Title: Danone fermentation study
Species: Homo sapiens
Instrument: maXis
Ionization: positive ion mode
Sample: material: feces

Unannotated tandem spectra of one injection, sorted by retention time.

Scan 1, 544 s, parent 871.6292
| m/z | rel. int. |
|---|---|
| 81.0303 | 11 |
| 99.0797 | 9 |
| 117.0923 | 31 |
| 186.1219 | 10 |
| 233.1781 | 15 |
| 389.2531 | 21 |
| 447.2897 | 15 |
| 461.2269 | 10 |
| 505.3318 | 10 |
| 533.2613 | 21 |
| 563.3791 | 13 |
| 593.2746 | 41 |
| 594.2813 | 9 |
| 621.4205 | 17 |
| 661.4547 | 9 |
| 679.4503 | 16 |
| 680.4652 | 13 |
| 737.4980 | 17 |
| 853.5829 | 17 |
| 869.1550 | 9 |
| 870.1182 | 12 |
| 871.6241 | 100 |

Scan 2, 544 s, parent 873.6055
| m/z | rel. int. |
|---|---|
| 115.0735 | 2 |
| 117.0899 | 4 |
| 175.1309 | 2 |
| 233.1752 | 2 |
| 244.1633 | 2 |
| 273.1869 | 2 |
| 447.2921 | 2 |
| 505.3396 | 3 |
| 533.2555 | 2 |
| 534.2599 | 1 |
| 563.3802 | 2 |
| 593.2730 | 4 |
| 594.2816 | 2 |
| 621.4199 | 2 |
| 679.4675 | 2 |
| 708.5093 | 2 |
| 737.5004 | 3 |
| 870.1351 | 2 |
| 870.6216 | 2 |
| 871.1299 | 18 |
| 871.6272 | 22 |
| 873.6055 | 100 |

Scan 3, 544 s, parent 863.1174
| m/z | rel. int. |
|---|---|
| 99.0786 | 34 |
| 101.0969 | 33 |
| 115.0760 | 32 |
| 117.0900 | 100 |
| 157.1226 | 30 |
| 175.1338 | 90 |
| 186.1237 | 27 |
| 215.1456 | 37 |
| 233.1753 | 33 |
| 244.1672 | 39 |
| 273.1851 | 43 |
| 302.2069 | 42 |
| 331.2272 | 25 |
| 389.2683 | 36 |
| 447.2935 | 24 |
| 505.3301 | 29 |
| 563.3757 | 41 |
| 621.4224 | 45 |
| 679.4604 | 29 |
| 737.5032 | 40 |
| 795.5347 | 21 |
| 853.5906 | 25 |

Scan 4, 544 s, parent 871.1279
| m/z | rel. int. |
|---|---|
| 99.0823 | 12 |
| 117.0914 | 31 |
| 159.1432 | 12 |
| 175.1342 | 12 |
| 215.1486 | 16 |
| 233.1728 | 11 |
| 331.2139 | 14 |
| 389.2490 | 22 |
| 447.2979 | 24 |
| 505.3304 | 17 |
| 533.2538 | 19 |
| 534.2560 | 12 |
| 563.3839 | 24 |
| 593.2734 | 30 |
| 621.4263 | 23 |
| 679.4659 | 28 |
| 737.4987 | 20 |
| 795.5447 | 17 |
| 853.5900 | 13 |
| 868.6519 | 15 |
| 869.1375 | 19 |
| 871.1282 | 100 |

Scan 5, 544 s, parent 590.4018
| m/z | rel. int. |
|---|---|
| 115.0741 | 3 |
| 117.0907 | 5 |
| 310.3130 | 3 |
| 447.2862 | 3 |
| 587.4849 | 6 |
| 587.5493 | 100 |
| 588.5527 | 37 |
| 590.4003 | 47 |

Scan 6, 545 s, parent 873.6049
| m/z | rel. int. |
|---|---|
| 81.0310 | 1 |
| 117.0912 | 3 |
| 175.1326 | 3 |
| 233.1744 | 1 |
| 244.1652 | 1 |
| 389.2574 | 1 |
| 447.2931 | 2 |
| 505.3325 | 2 |
| 533.2539 | 1 |
| 563.3795 | 2 |
| 593.2790 | 3 |
| 621.4185 | 2 |
| 679.4609 | 2 |
| 737.5007 | 2 |
| 795.5437 | 2 |
| 853.5832 | 1 |
| 862.6183 | 1 |
| 870.1151 | 1 |
| 870.6179 | 1 |
| 871.1279 | 17 |
| 871.6273 | 17 |
| 873.6052 | 100 |

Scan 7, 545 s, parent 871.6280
| m/z | rel. int. |
|---|---|
| 117.0898 | 17 |
| 175.1350 | 14 |
| 233.1773 | 12 |
| 302.2052 | 11 |
| 389.2520 | 19 |
| 447.2946 | 28 |
| 505.3343 | 23 |
| 506.3387 | 10 |
| 533.2575 | 12 |
| 563.3790 | 27 |
| 593.2775 | 27 |
| 621.4203 | 33 |
| 679.4612 | 28 |
| 737.4971 | 20 |
| 795.5469 | 11 |
| 853.5832 | 12 |
| 854.5967 | 14 |
| 862.6123 | 11 |
| 868.6495 | 11 |
| 869.1390 | 14 |
| 870.1047 | 13 |
| 871.6276 | 100 |

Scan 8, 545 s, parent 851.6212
| m/z | rel. int. |
|---|---|
| 87.0437 | 16 |
| 99.0817 | 18 |
| 101.0952 | 24 |
| 108.0830 | 22 |
| 115.0741 | 21 |
| 117.0917 | 100 |
| 137.1065 | 12 |
| 157.1199 | 29 |
| 166.1309 | 14 |
| 175.1343 | 48 |
| 204.1544 | 19 |
| 215.1646 | 12 |
| 233.1765 | 63 |
| 262.1969 | 24 |
| 291.2171 | 34 |
| 320.2372 | 15 |
| 349.2594 | 28 |
| 483.3473 | 11 |
| 657.4726 | 13 |
| 848.6608 | 11 |
| 849.0955 | 12 |
| 850.0907 | 15 |

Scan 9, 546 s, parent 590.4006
| m/z | rel. int. |
|---|---|
| 81.0317 | 3 |
| 117.0915 | 5 |
| 157.1209 | 2 |
| 175.1336 | 6 |
| 186.1232 | 6 |
| 215.1494 | 3 |
| 233.1777 | 2 |
| 235.1614 | 2 |
| 247.8283 | 3 |
| 267.1762 | 3 |
| 273.1916 | 2 |
| 286.8646 | 2 |
| 305.8658 | 3 |
| 310.3088 | 6 |
| 389.2560 | 3 |
| 409.2798 | 3 |
| 505.3365 | 4 |
| 506.3323 | 2 |
| 587.5479 | 60 |
| 588.4057 | 3 |
| 588.5518 | 26 |
| 590.4031 | 100 |

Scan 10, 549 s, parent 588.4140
| m/z | rel. int. |
|---|---|
| 81.0300 | 35 |
| 117.0919 | 24 |
| 175.1326 | 34 |
| 186.1219 | 25 |
| 215.1434 | 27 |
| 233.1753 | 45 |
| 244.1671 | 29 |
| 247.8310 | 57 |
| 248.1678 | 26 |
| 267.1760 | 41 |
| 302.2105 | 27 |
| 306.2116 | 27 |
| 351.2228 | 26 |
| 371.2426 | 27 |
| 380.2502 | 24 |
| 389.2499 | 55 |
| 438.2834 | 33 |
| 447.2925 | 100 |
| 496.3260 | 28 |
| 505.3343 | 52 |
| 545.3697 | 28 |
| 563.3783 | 45 |

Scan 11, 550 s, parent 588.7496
| m/z | rel. int. |
|---|---|
| 81.0295 | 39 |
| 99.0798 | 43 |
| 117.0907 | 100 |
| 157.1025 | 56 |
| 175.1342 | 58 |
| 186.1227 | 62 |
| 215.1465 | 55 |
| 233.1748 | 41 |
| 244.1679 | 32 |
| 247.8320 | 55 |
| 248.1660 | 57 |
| 267.1802 | 33 |
| 286.8625 | 28 |
| 305.8726 | 54 |
| 380.2498 | 34 |
| 387.2380 | 29 |
| 389.2480 | 38 |
| 438.2878 | 36 |
| 447.2982 | 59 |
| 505.3366 | 62 |
| 524.3480 | 33 |
| 563.3728 | 47 |

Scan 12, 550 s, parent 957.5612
| m/z | rel. int. |
|---|---|
| 872.5944 | 7 |
| 873.1008 | 8 |
| 873.6049 | 100 |
| 874.1080 | 91 |
| 874.6077 | 54 |
| 875.1096 | 21 |
| 875.6032 | 8 |

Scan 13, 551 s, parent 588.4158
| m/z | rel. int. |
|---|---|
| 81.0321 | 49 |
| 99.0802 | 26 |
| 117.0903 | 48 |
| 175.1357 | 43 |
| 186.1255 | 58 |
| 215.1443 | 50 |
| 228.8207 | 26 |
| 247.8316 | 100 |
| 248.1642 | 30 |
| 267.1795 | 43 |
| 267.8449 | 26 |
| 273.1890 | 40 |
| 306.2068 | 29 |
| 344.9012 | 29 |
| 389.2480 | 45 |
| 390.2531 | 26 |
| 409.2672 | 27 |
| 409.7682 | 39 |
| 438.2990 | 27 |
| 447.2930 | 61 |
| 505.3351 | 42 |
| 563.3791 | 84 |

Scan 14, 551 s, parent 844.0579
| m/z | rel. int. |
|---|---|
| 87.0446 | 16 |
| 117.0903 | 6 |
| 157.1195 | 3 |
| 175.1333 | 5 |
| 200.1219 | 5 |
| 203.1298 | 4 |
| 229.1438 | 7 |
| 258.1617 | 6 |
| 287.1830 | 3 |
| 337.1053 | 4 |
| 820.5420 | 6 |
| 821.0579 | 4 |
| 821.5485 | 4 |
| 840.2613 | 3 |
| 840.9054 | 4 |
| 841.0835 | 31 |
| 841.2310 | 3 |
| 841.5805 | 43 |
| 841.9180 | 15 |
| 842.0828 | 20 |
| 842.2561 | 5 |
| 844.0570 | 100 |

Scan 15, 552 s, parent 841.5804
| m/z | rel. int. |
|---|---|
| 81.0348 | 8 |
| 87.0452 | 66 |
| 101.0950 | 7 |
| 117.0917 | 8 |
| 157.1203 | 16 |
| 200.1222 | 7 |
| 203.1291 | 8 |
| 233.1801 | 11 |
| 262.1918 | 8 |
| 337.1039 | 11 |
| 417.2479 | 6 |
| 792.0379 | 11 |
| 797.5627 | 9 |
| 820.5607 | 22 |
| 821.0572 | 23 |
| 821.5531 | 12 |
| 822.0650 | 10 |
| 838.5892 | 20 |
| 839.1087 | 9 |
| 839.6029 | 14 |
| 839.9331 | 11 |
| 841.5810 | 100 |

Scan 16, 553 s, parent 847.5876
| m/z | rel. int. |
|---|---|
| 87.0436 | 12 |
| 99.0813 | 6 |
| 108.0859 | 7 |
| 115.0747 | 11 |
| 117.0905 | 17 |
| 137.1072 | 4 |
| 157.1220 | 4 |
| 175.1323 | 16 |
| 204.1536 | 11 |
| 233.1735 | 14 |
| 262.2003 | 5 |
| 291.2149 | 8 |
| 320.2399 | 4 |
| 349.2568 | 4 |
| 820.5562 | 7 |
| 821.0590 | 8 |
| 821.5618 | 5 |
| 843.5556 | 63 |
| 844.0603 | 100 |
| 844.5629 | 65 |
| 845.0662 | 27 |
| 845.5685 | 7 |

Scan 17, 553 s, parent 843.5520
| m/z | rel. int. |
|---|---|
| 87.0439 | 15 |
| 99.0798 | 5 |
| 117.0917 | 5 |
| 157.1215 | 3 |
| 200.1250 | 4 |
| 203.1269 | 3 |
| 229.1452 | 4 |
| 233.1770 | 3 |
| 287.1837 | 4 |
| 337.1010 | 5 |
| 820.5530 | 5 |
| 821.0635 | 5 |
| 821.5529 | 3 |
| 839.9347 | 4 |
| 840.2725 | 3 |
| 840.5969 | 7 |
| 840.9097 | 3 |
| 841.0812 | 27 |
| 841.2288 | 4 |
| 841.5812 | 40 |
| 841.9104 | 10 |
| 843.5585 | 100 |

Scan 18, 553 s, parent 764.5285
| m/z | rel. int. |
|---|---|
| 81.0302 | 5 |
| 99.0788 | 8 |
| 115.0730 | 4 |
| 117.0903 | 6 |
| 157.1246 | 4 |
| 175.1329 | 6 |
| 186.1277 | 3 |
| 305.8727 | 9 |
| 325.2156 | 6 |
| 438.2856 | 5 |
| 447.2888 | 6 |
| 467.3102 | 4 |
| 505.3419 | 6 |
| 525.3481 | 4 |
| 621.4180 | 4 |
| 679.4639 | 7 |
| 737.5011 | 6 |
| 761.5593 | 5 |
| 762.5253 | 17 |
| 762.8757 | 18 |
| 763.0144 | 8 |
| 764.5271 | 100 |

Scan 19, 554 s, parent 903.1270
| m/z | rel. int. |
|---|---|
| 117.0856 | 3 |
| 157.1284 | 3 |
| 175.1351 | 4 |
| 186.1227 | 4 |
| 233.1750 | 3 |
| 331.2164 | 3 |
| 371.2425 | 3 |
| 587.5512 | 5 |
| 621.4200 | 3 |
| 679.4692 | 4 |
| 734.5289 | 3 |
| 814.5623 | 3 |
| 873.6011 | 3 |
| 899.6158 | 9 |
| 899.6700 | 12 |
| 900.1492 | 32 |
| 900.5148 | 4 |
| 900.6492 | 31 |
| 901.1494 | 17 |
| 901.5463 | 6 |
| 901.6151 | 19 |
| 903.1287 | 100 |

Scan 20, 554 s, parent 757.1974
| m/z | rel. int. |
|---|---|
| 81.0314 | 66 |
| 87.0438 | 47 |
| 99.0814 | 44 |
| 117.0929 | 100 |
| 157.1241 | 57 |
| 175.1322 | 80 |
| 186.1244 | 45 |
| 233.1768 | 46 |
| 247.8309 | 54 |
| 389.2561 | 73 |
| 409.2666 | 58 |
| 438.2932 | 47 |
| 447.2953 | 88 |
| 467.3087 | 89 |
| 496.3294 | 61 |
| 505.3345 | 51 |
| 525.3544 | 62 |
| 563.3702 | 43 |
| 583.3958 | 49 |
| 621.4223 | 50 |
| 679.4599 | 70 |
| 737.5024 | 69 |

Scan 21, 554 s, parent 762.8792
| m/z | rel. int. |
|---|---|
| 87.0435 | 35 |
| 115.0751 | 27 |
| 117.0908 | 49 |
| 157.1220 | 36 |
| 175.1330 | 27 |
| 206.1429 | 22 |
| 233.1766 | 35 |
| 244.1690 | 26 |
| 409.2688 | 44 |
| 445.2319 | 28 |
| 447.2924 | 28 |
| 467.3040 | 27 |
| 496.3323 | 41 |
| 496.8415 | 27 |
| 525.3506 | 35 |
| 563.3734 | 36 |
| 621.4224 | 25 |
| 679.4520 | 27 |
| 737.5072 | 52 |
| 760.0375 | 32 |
| 760.5359 | 26 |
| 762.8760 | 100 |

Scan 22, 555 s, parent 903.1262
| m/z | rel. int. |
|---|---|
| 99.0828 | 2 |
| 117.0914 | 8 |
| 233.1781 | 3 |
| 389.2555 | 3 |
| 447.2961 | 3 |
| 621.4146 | 3 |
| 679.4568 | 3 |
| 734.5298 | 12 |
| 735.5397 | 6 |
| 736.5568 | 2 |
| 737.5026 | 6 |
| 795.5345 | 2 |
| 874.1030 | 2 |
| 891.6262 | 2 |
| 899.6403 | 5 |
| 899.6813 | 6 |
| 899.9282 | 2 |
| 900.1440 | 22 |
| 900.6527 | 20 |
| 901.1554 | 8 |
| 901.6119 | 18 |
| 903.1280 | 100 |

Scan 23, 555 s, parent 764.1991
| m/z | rel. int. |
|---|---|
| 99.0813 | 6 |
| 101.0986 | 4 |
| 117.0920 | 11 |
| 157.1218 | 11 |
| 175.1342 | 10 |
| 233.1757 | 7 |
| 235.1596 | 5 |
| 264.1819 | 6 |
| 447.2945 | 9 |
| 467.3092 | 9 |
| 467.8155 | 6 |
| 496.3356 | 6 |
| 505.3322 | 10 |
| 545.3719 | 5 |
| 554.3674 | 6 |
| 563.3762 | 10 |
| 621.4182 | 7 |
| 679.4677 | 6 |
| 737.5011 | 7 |
| 756.8603 | 7 |
| 762.5310 | 27 |
| 764.1922 | 100 |

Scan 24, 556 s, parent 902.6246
| m/z | rel. int. |
|---|---|
| 99.0799 | 3 |
| 117.0916 | 3 |
| 186.1245 | 3 |
| 302.2110 | 2 |
| 313.2025 | 2 |
| 389.2530 | 2 |
| 447.2969 | 4 |
| 505.3315 | 3 |
| 563.3773 | 3 |
| 621.4229 | 4 |
| 679.4504 | 3 |
| 734.5331 | 9 |
| 735.5360 | 5 |
| 737.5029 | 4 |
| 738.5123 | 2 |
| 795.5572 | 2 |
| 853.5910 | 3 |
| 899.1435 | 3 |
| 899.6437 | 3 |
| 900.1503 | 15 |
| 900.6462 | 19 |
| 902.6249 | 100 |

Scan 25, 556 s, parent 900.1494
| m/z | rel. int. |
|---|---|
| 115.0761 | 11 |
| 117.0892 | 23 |
| 175.1303 | 14 |
| 233.1740 | 18 |
| 389.2502 | 10 |
| 447.2888 | 16 |
| 505.3377 | 19 |
| 563.3813 | 20 |
| 621.4212 | 21 |
| 679.4677 | 12 |
| 734.5325 | 63 |
| 735.5378 | 27 |
| 737.5071 | 12 |
| 795.5582 | 12 |
| 841.5767 | 13 |
| 841.9118 | 10 |
| 853.5873 | 14 |
| 895.7156 | 11 |
| 896.6846 | 9 |
| 896.7336 | 9 |
| 898.6481 | 11 |
| 900.1492 | 100 |

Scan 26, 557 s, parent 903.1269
| m/z | rel. int. |
|---|---|
| 117.0905 | 3 |
| 175.1336 | 2 |
| 389.2544 | 1 |
| 447.2952 | 3 |
| 505.3301 | 2 |
| 506.3440 | 1 |
| 563.3771 | 2 |
| 621.4156 | 2 |
| 679.4564 | 3 |
| 734.5275 | 3 |
| 735.5336 | 2 |
| 737.5010 | 2 |
| 795.5417 | 1 |
| 853.5886 | 2 |
| 891.6368 | 2 |
| 899.1486 | 2 |
| 899.6410 | 4 |
| 900.1465 | 20 |
| 900.6476 | 20 |
| 901.1483 | 11 |
| 901.6208 | 14 |
| 903.1259 | 100 |

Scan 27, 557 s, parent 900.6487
| m/z | rel. int. |
|---|---|
| 81.0328 | 9 |
| 117.0893 | 15 |
| 175.1334 | 22 |
| 244.1632 | 13 |
| 331.2125 | 14 |
| 389.2587 | 13 |
| 447.2965 | 16 |
| 505.3366 | 14 |
| 563.3759 | 27 |
| 621.4180 | 27 |
| 622.4205 | 12 |
| 679.4623 | 34 |
| 680.4590 | 10 |
| 734.5384 | 22 |
| 737.5017 | 22 |
| 795.5462 | 18 |
| 842.2563 | 12 |
| 853.5851 | 11 |
| 897.6680 | 11 |
| 898.1671 | 13 |
| 899.1421 | 14 |
| 900.6466 | 100 |

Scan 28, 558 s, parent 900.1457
| m/z | rel. int. |
|---|---|
| 99.0810 | 7 |
| 117.0911 | 19 |
| 175.1322 | 10 |
| 233.1761 | 15 |
| 331.2162 | 13 |
| 389.2496 | 16 |
| 447.2918 | 14 |
| 448.2964 | 9 |
| 505.3366 | 18 |
| 563.3729 | 12 |
| 564.3831 | 10 |
| 621.4220 | 27 |
| 622.4211 | 10 |
| 679.4607 | 19 |
| 737.5081 | 23 |
| 795.5422 | 18 |
| 842.5902 | 8 |
| 853.5782 | 9 |
| 854.5836 | 9 |
| 897.6605 | 12 |
| 898.1727 | 12 |
| 900.1450 | 100 |

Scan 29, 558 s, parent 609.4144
| m/z | rel. int. |
|---|---|
| 81.0317 | 3 |
| 87.0432 | 4 |
| 99.0799 | 6 |
| 117.0895 | 3 |
| 186.1270 | 4 |
| 215.1464 | 5 |
| 233.1794 | 3 |
| 247.8326 | 4 |
| 248.1634 | 3 |
| 267.1791 | 5 |
| 273.1881 | 4 |
| 302.2054 | 4 |
| 313.2054 | 3 |
| 325.2177 | 3 |
| 389.2636 | 4 |
| 447.2905 | 5 |
| 467.3077 | 3 |
| 496.3317 | 5 |
| 505.3342 | 5 |
| 563.3796 | 4 |
| 607.7603 | 3 |
| 609.4143 | 100 |

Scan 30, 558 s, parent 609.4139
| m/z | rel. int. |
|---|---|
| 87.0425 | 2 |
| 99.0818 | 4 |
| 117.0908 | 2 |
| 175.1325 | 3 |
| 186.1224 | 6 |
| 215.1415 | 2 |
| 233.1728 | 3 |
| 247.1570 | 2 |
| 247.8309 | 7 |
| 267.1793 | 5 |
| 286.8572 | 2 |
| 305.8699 | 4 |
| 313.1959 | 3 |
| 380.2478 | 2 |
| 389.2528 | 4 |
| 409.2637 | 5 |
| 429.2834 | 3 |
| 447.2885 | 4 |
| 503.3199 | 2 |
| 563.3734 | 3 |
| 564.3748 | 2 |
| 609.4158 | 100 |
